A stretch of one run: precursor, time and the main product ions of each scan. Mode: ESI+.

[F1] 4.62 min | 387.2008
strong (>30%): 387.199
medium (5-30%): 111.116 117.011 145.098 147.117 151.070 163.110 169.074 206.096 211.026 213.129 230.208 341.189 371.243

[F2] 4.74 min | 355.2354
strong (>30%): 355.241
medium (5-30%): 95.087 107.048 111.043 121.102 133.100 231.064 249.081 257.142 274.151 299.204 334.114 350.973 353.171

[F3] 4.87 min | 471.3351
strong (>30%): 171.138
medium (5-30%): 172.141 453.304 469.208 471.328
weak (<5%): 454.313

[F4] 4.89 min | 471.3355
strong (>30%): 171.137
medium (5-30%): 172.141 453.307

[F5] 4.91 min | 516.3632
strong (>30%): 171.138
medium (5-30%): 133.086 172.141 497.331 498.335 514.357

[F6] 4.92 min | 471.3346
strong (>30%): 171.137
medium (5-30%): 172.143 453.307

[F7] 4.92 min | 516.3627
strong (>30%): 171.138
medium (5-30%): 172.141 497.332 514.360
weak (<5%): 133.086

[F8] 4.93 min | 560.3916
strong (>30%): 171.138 558.385
medium (5-30%): 133.085 172.142 541.359 542.361
weak (<5%): 89.060

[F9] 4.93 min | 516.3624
strong (>30%): 171.138
medium (5-30%): 172.142 497.334 514.358
weak (<5%): 133.085

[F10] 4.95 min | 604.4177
strong (>30%): 171.138 602.410
medium (5-30%): 89.060 133.085 172.141 585.384 586.387

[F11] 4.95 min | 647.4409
strong (>30%): 171.138
medium (5-30%): 89.060 172.142 629.411 630.414 647.441

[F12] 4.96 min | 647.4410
strong (>30%): 171.137
medium (5-30%): 89.059 133.087 172.141 629.409 630.413 647.441

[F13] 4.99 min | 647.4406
strong (>30%): 171.137
medium (5-30%): 89.059 133.085 172.140 629.408 647.437
weak (<5%): 630.410

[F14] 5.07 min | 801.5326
strong (>30%): 411.250 413.265
medium (5-30%): 412.255 414.269
weak (<5%): 391.282 799.518

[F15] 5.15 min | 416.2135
strong (>30%): 119.085
medium (5-30%): 120.088 135.079
weak (<5%): 133.065 147.062

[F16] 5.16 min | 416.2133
strong (>30%): 119.086
medium (5-30%): 120.090 135.079 161.134
weak (<5%): 99.043 133.065

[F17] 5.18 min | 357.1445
strong (>30%): 357.144
medium (5-30%): 77.008 85.043 117.063 188.090 197.146 216.805 228.997 257.107 299.265 332.204 333.101 355.178 355.257

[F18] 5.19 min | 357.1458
strong (>30%): 357.145
medium (5-30%): 123.110 125.095 177.168 185.153 216.086 219.213 225.163 251.929 267.159 287.841 314.187 337.242 355.238

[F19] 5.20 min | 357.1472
strong (>30%): 357.147
medium (5-30%): 91.055 93.070 121.099 123.117 135.101 263.236 289.135 296.177 306.121 332.196 334.178 343.136
weak (<5%): 332.290

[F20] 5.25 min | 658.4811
strong (>30%): 117.090 175.132 233.172
medium (5-30%): 133.087 207.096 254.120 291.210 349.242 357.140 405.003 407.305 576.372 655.341 658.489

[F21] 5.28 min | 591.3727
strong (>30%): 589.359 591.369
medium (5-30%): 171.122 231.102 275.206 290.156 317.120 353.193 415.258 419.037 523.277 526.850 559.265 570.277

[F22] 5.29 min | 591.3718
strong (>30%): 591.371
medium (5-30%): 229.185 357.151 434.674 530.709 545.347 571.412 572.483 589.359
weak (<5%): 126.091 213.162 271.104 275.200 577.287

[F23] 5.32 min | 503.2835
strong (>30%): 503.284
medium (5-30%): 133.084 145.085 147.118 307.183 458.287 500.295 501.297
weak (<5%): 88.047 174.094 217.067 277.198 357.140 465.138

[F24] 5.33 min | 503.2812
strong (>30%): 503.282
medium (5-30%): 259.006 261.186 320.948 325.252 420.291 427.222 435.160 441.298 457.287 458.281 487.315 500.314 501.288

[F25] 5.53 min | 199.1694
strong (>30%): 199.171
medium (5-30%): 137.968 181.156

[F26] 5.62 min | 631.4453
strong (>30%): 199.169
medium (5-30%): 89.060 133.086 200.172 613.417 631.446
weak (<5%): 614.427

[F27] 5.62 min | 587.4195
strong (>30%): 199.169
medium (5-30%): 89.060 133.087 200.171 569.387 587.421

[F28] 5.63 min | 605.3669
strong (>30%): 145.078 149.097 175.113 199.169 257.145 303.240 322.995 335.251 427.250 547.346 548.352 582.713 602.398 603.186

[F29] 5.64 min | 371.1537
strong (>30%): 95.083 111.041 123.042 144.103 148.069 161.062 169.162 171.121 199.171 203.140 270.177 279.222 355.058 369.240

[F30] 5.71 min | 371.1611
strong (>30%): 371.162
medium (5-30%): 159.121 163.111 171.009 174.140 177.958 231.079 245.127 251.197 283.951 346.219 347.214 351.751 369.190

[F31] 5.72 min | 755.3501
strong (>30%): 753.365 755.347
medium (5-30%): 133.087 171.114 386.194 395.220 513.283 575.279 577.270 635.312 694.355 695.319 696.329 727.428

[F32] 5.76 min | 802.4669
strong (>30%): 433.231 476.275
medium (5-30%): 177.113 183.945 300.172 313.269 314.286 340.066 415.221 434.236 477.290 478.284 723.068 743.368

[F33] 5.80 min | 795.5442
strong (>30%): 795.549
medium (5-30%): 313.276
weak (<5%): 89.058 133.088 141.158 171.138 250.166 454.293 595.219 646.888 742.452 753.236 791.606 792.569

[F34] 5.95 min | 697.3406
strong (>30%): 695.356 697.346
medium (5-30%): 133.089 171.119 356.166 523.852 575.305 577.294 636.353 637.325 638.328 647.859 693.395 694.341

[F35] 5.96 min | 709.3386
strong (>30%): 709.346
medium (5-30%): 131.084 169.000 199.052 371.199 409.236 409.823 410.228 469.262 541.304 649.292 683.916 707.333 707.415

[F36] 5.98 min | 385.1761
strong (>30%): 385.179
medium (5-30%): 301.212 319.018
weak (<5%): 86.059 149.133 171.009 185.136 224.079 251.125 257.134 285.259 298.195 383.170 383.272

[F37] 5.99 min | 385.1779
strong (>30%): 385.181
medium (5-30%): 84.080 132.053 149.134 165.072 206.190 216.056 260.102 297.168 313.291 323.204 357.048 361.239 370.052

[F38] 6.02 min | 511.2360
strong (>30%): 511.233
medium (5-30%): 101.067 107.070 185.015 378.185 379.187 381.200 393.197 437.202 451.218 452.216 453.229 464.344 470.305

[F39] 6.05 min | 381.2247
strong (>30%): 321.200 381.228
medium (5-30%): 91.058 148.052 187.149 189.156 203.123 261.178 322.242 341.215 342.229 359.202 369.016 375.163

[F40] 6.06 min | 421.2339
strong (>30%): 321.141 421.235
medium (5-30%): 138.049 146.978 179.184 221.056 245.984 282.132 291.202 321.102 397.158 397.187 403.164 419.193

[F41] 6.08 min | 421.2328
strong (>30%): 421.228
medium (5-30%): 109.100 120.964 155.102 173.026 180.143 221.054 222.976 227.211 268.208 321.143 341.121 357.319 419.189

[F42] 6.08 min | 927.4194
strong (>30%): 927.413
medium (5-30%): 159.113 235.152 334.081 366.242 565.306 865.424 867.384 868.404 923.003 923.581 924.070 925.453 925.549

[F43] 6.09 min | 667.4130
strong (>30%): 89.060 121.064 133.085 144.079 147.081 165.088 177.115 243.151 287.179 291.229 407.210 665.422 665.766 667.409

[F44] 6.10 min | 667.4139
strong (>30%): 89.060 133.084 177.114 247.202 291.233 665.428
medium (5-30%): 124.081 131.067 144.079 146.093 407.197 451.226 660.094 665.757

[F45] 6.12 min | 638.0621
strong (>30%): 89.059 133.085 155.099 221.141 636.406 638.065
medium (5-30%): 85.100 177.111 232.138 247.205 289.193 495.261 630.730 633.054

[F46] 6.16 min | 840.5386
strong (>30%): 840.539
medium (5-30%): 837.504 838.008
weak (<5%): 133.087 227.201 228.204 639.359 836.585 837.583 837.952 838.506 839.011

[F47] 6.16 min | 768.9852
strong (>30%): 227.200 766.506 768.988
medium (5-30%): 89.060 133.085 177.111 221.138 228.206 243.158 247.206 758.003 767.010
weak (<5%): 87.044 291.230

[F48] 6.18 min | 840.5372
strong (>30%): 840.537
medium (5-30%): 838.001
weak (<5%): 133.085 227.201 228.206 639.365 836.589 837.502 837.581 838.507 839.010

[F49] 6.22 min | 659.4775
strong (>30%): 227.200
medium (5-30%): 133.086 228.204 641.448 659.478
weak (<5%): 89.059

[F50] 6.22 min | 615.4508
strong (>30%): 227.200
medium (5-30%): 228.204 597.422 615.451
weak (<5%): 89.059 133.085

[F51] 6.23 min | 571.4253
strong (>30%): 227.201
medium (5-30%): 228.204 553.396 554.397 571.424
weak (<5%): 133.086

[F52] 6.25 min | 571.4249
strong (>30%): 227.200
medium (5-30%): 228.204 553.395 571.424
weak (<5%): 89.059 133.085 554.398

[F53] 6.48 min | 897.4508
strong (>30%): 895.474 897.451
medium (5-30%): 185.132 353.288 537.319 597.344 655.416 657.354 775.424 777.408 837.428 838.423 893.592 895.596

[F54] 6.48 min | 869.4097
strong (>30%): 807.405 809.425 867.435
medium (5-30%): 159.115 177.114 409.216 450.258 568.395 690.335 718.785 749.384 865.535 867.060 867.364

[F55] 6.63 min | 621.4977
strong (>30%): 321.240
medium (5-30%): 322.244
weak (<5%): 540.004

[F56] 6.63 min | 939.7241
strong (>30%): 343.223
medium (5-30%): 344.223 641.473 642.480

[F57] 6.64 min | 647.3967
strong (>30%): 647.396
medium (5-30%): 228.201 371.188 644.401 645.415
weak (<5%): 118.873 124.103 133.090 207.177 229.206 325.276 372.188 399.184 421.990

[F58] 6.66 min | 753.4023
strong (>30%): 749.459 750.478 751.427 753.408
medium (5-30%): 307.262 453.294 513.321 633.365 634.383 689.451 693.372 694.387 696.421 751.496

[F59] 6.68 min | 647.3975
strong (>30%): 647.395
medium (5-30%): 89.062 117.091 123.116 133.087 135.078 160.093 187.145 315.135 325.277 465.336 471.297 644.430 645.434

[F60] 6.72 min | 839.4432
strong (>30%): 839.448
medium (5-30%): 177.109 239.150 479.313 535.340 599.354 659.359 660.383 719.398 720.412 777.422 779.420 780.420 837.452

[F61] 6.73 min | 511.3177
strong (>30%): 227.200 255.231 511.320
medium (5-30%): 133.086 166.090 177.120 228.207 256.235 389.267 500.836 501.316 508.291 509.293 509.423

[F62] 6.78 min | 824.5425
strong (>30%): 824.542
weak (<5%): 255.232 256.234 257.238 595.335 820.585

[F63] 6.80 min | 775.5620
strong (>30%): 255.232
medium (5-30%): 89.059 133.086 256.235 757.527 775.563

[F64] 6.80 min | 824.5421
strong (>30%): 824.543
weak (<5%): 255.235 256.235 257.237 595.323 820.600

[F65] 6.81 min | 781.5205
strong (>30%): 779.514
medium (5-30%): 781.520

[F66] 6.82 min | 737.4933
strong (>30%): 735.487
medium (5-30%): 737.495

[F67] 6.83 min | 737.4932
strong (>30%): 735.487
medium (5-30%): 737.492

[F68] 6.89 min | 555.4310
strong (>30%): 255.232
medium (5-30%): 256.234 537.398 538.404 555.430

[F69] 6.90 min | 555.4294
strong (>30%): 255.232
medium (5-30%): 256.235 537.402 555.428
weak (<5%): 538.406

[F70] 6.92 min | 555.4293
strong (>30%): 255.232
medium (5-30%): 256.235 537.400 555.431
weak (<5%): 538.405

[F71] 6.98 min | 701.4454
strong (>30%): 701.448
medium (5-30%): 89.060 184.071 199.133 215.140 216.129 437.219 447.219 547.305 563.313 657.422 685.414 698.378 699.432

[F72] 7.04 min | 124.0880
strong (>30%): 124.088
medium (5-30%): 97.027

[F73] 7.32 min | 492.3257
strong (>30%): 283.263
medium (5-30%): 89.062 102.068 168.115 171.136 177.106 284.264 351.243 435.336 489.333 490.400
weak (<5%): 112.118 228.248 372.793

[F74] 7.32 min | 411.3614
strong (>30%): 135.116 147.112 149.133 163.147 177.158 187.126 193.156 201.162 214.169 257.229 269.230 271.247 393.358 411.365

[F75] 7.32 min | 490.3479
strong (>30%): 283.264
medium (5-30%): 89.060 133.084 145.097 171.145 177.106 210.117 216.145 284.267 340.712 431.207 433.305 487.304 487.341

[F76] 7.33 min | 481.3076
strong (>30%): 283.261 481.306
medium (5-30%): 89.061 133.086 177.114 221.140 284.265 470.331 479.335
weak (<5%): 87.044 143.146 265.156 327.290 455.423

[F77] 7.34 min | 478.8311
strong (>30%): 283.262
medium (5-30%): 81.071 89.057 95.086 113.139 131.062 133.086 171.139 177.111 207.137 242.284 284.238 284.266 427.256

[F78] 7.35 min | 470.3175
strong (>30%): 283.265 284.270
medium (5-30%): 188.109 195.172 239.154 240.229 283.181 307.217 394.802 409.195 447.230 449.242 455.312 467.347

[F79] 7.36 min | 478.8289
strong (>30%): 283.265 284.264
medium (5-30%): 89.057 133.083 144.079 175.135 187.043 192.074 215.800 255.227 351.695 418.306 463.800 470.305

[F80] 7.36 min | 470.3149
strong (>30%): 283.263
medium (5-30%): 89.058 166.088 175.096 219.137 282.131 310.184 351.908 384.747 411.275 465.263 467.286 468.293 470.313

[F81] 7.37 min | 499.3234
strong (>30%): 283.263 499.320
medium (5-30%): 123.117 207.126 210.118 221.133 276.163 360.964 373.761 479.396 492.829 497.806
weak (<5%): 470.421 492.317

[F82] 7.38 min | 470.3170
strong (>30%): 283.259 284.263
medium (5-30%): 96.088 102.893 133.087 179.180 203.186 205.096 271.320 314.266 329.233 351.206 415.319 467.282

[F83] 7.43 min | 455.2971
strong (>30%): 455.292
medium (5-30%): 98.985 161.130 163.143 176.140 209.151 283.267 284.269 314.781 316.116 334.276 395.215 395.933 401.314

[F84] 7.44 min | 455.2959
strong (>30%): 455.299
medium (5-30%): 209.224 221.189 271.153 395.211 412.360 436.162 437.326 453.269 453.327

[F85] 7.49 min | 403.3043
strong (>30%): 283.262
medium (5-30%): 120.081 135.120 184.214 279.084 284.267 385.266
weak (<5%): 244.129

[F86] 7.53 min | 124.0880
strong (>30%): 124.087
medium (5-30%): 83.063 95.040 96.039

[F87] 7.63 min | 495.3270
strong (>30%): 283.264 495.331
medium (5-30%): 107.085 159.202 191.066 210.119 231.093 242.029 255.228 284.262 429.107 435.319 477.397 493.315

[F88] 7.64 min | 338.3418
strong (>30%): 338.346
medium (5-30%): 109.096 149.128 179.146 191.167 198.179 206.197 221.914 237.225 239.072 240.243 303.303 321.280 322.310

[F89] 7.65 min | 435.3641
strong (>30%): 98.984 283.266
medium (5-30%): 99.992 183.957 213.135 253.127 283.216 284.271 289.211 298.231 358.278
weak (<5%): 80.973 377.253 397.207

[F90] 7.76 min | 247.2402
strong (>30%): 124.087
medium (5-30%): 107.059 125.090 135.095 148.088 149.091 203.149 206.147 230.139

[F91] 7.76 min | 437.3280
strong (>30%): 98.983

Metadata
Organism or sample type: Homo sapiens
Mass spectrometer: maXis
Study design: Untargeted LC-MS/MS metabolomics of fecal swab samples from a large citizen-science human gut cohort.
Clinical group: healthy
Material: feces
Extract: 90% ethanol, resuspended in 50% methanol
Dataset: AmericanGut3K dataset
Keywords: Fecal
MassIVE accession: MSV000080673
